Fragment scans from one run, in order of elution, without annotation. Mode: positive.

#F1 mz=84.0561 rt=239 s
DOMINANT [>60%]: 56.050; 84.056.

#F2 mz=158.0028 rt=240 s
DOMINANT [>60%]: 97.008; 125.002. MAJOR [25-60%]: 106.992. MINOR [5-25%]: 78.997; 120.023; 130.008; 148.018. TRACE [<5%]: 56.965.

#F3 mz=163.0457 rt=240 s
DOMINANT [>60%]: 140.030. MAJOR [25-60%]: 139.982; 163.046. MINOR [5-25%]: 80.946; 84.960; 116.966; 122.019; 138.034. TRACE [<5%]: 98.956.

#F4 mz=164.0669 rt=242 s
DOMINANT [>60%]: 100.025. MAJOR [25-60%]: 118.035; 141.025. MINOR [5-25%]: 82.014; 123.040; 140.030; 140.982. TRACE [<5%]: 141.051.

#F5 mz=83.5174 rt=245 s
DOMINANT [>60%]: 56.050. MAJOR [25-60%]: 71.212. MINOR [5-25%]: 52.298; 53.452; 54.809; 55.055; 55.259; 71.215.

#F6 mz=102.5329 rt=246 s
DOMINANT [>60%]: 56.965. MAJOR [25-60%]: 79.018. MINOR [5-25%]: 70.013; 88.023.

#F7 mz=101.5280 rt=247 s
DOMINANT [>60%]: 56.965. MAJOR [25-60%]: 79.018. MINOR [5-25%]: 70.013; 88.023.

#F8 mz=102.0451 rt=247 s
DOMINANT [>60%]: 56.965. MAJOR [25-60%]: 79.018. MINOR [5-25%]: 70.013; 88.023.

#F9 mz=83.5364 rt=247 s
DOMINANT [>60%]: 56.050. MINOR [5-25%]: 72.358; 72.710.

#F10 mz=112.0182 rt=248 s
DOMINANT [>60%]: 77.013; 89.002. MAJOR [25-60%]: 56.966; 68.008; 86.018; 98.008. MINOR [5-25%]: 61.040. TRACE [<5%]: 56.065; 112.018.

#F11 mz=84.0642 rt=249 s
DOMINANT [>60%]: 56.050. TRACE [<5%]: 69.058.

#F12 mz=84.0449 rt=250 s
DOMINANT [>60%]: 84.045. MINOR [5-25%]: 56.050. TRACE [<5%]: 70.918.

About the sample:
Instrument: Q Exactive Plus
Study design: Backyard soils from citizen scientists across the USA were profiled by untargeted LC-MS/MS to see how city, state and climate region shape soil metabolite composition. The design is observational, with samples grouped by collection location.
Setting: city: Ladera Ranch
Method: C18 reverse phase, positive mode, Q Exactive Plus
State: CA
Material: backyard soil
Extract: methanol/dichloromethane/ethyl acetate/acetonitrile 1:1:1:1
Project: Universtiy of Oklahoma USA soils 2019
Accession: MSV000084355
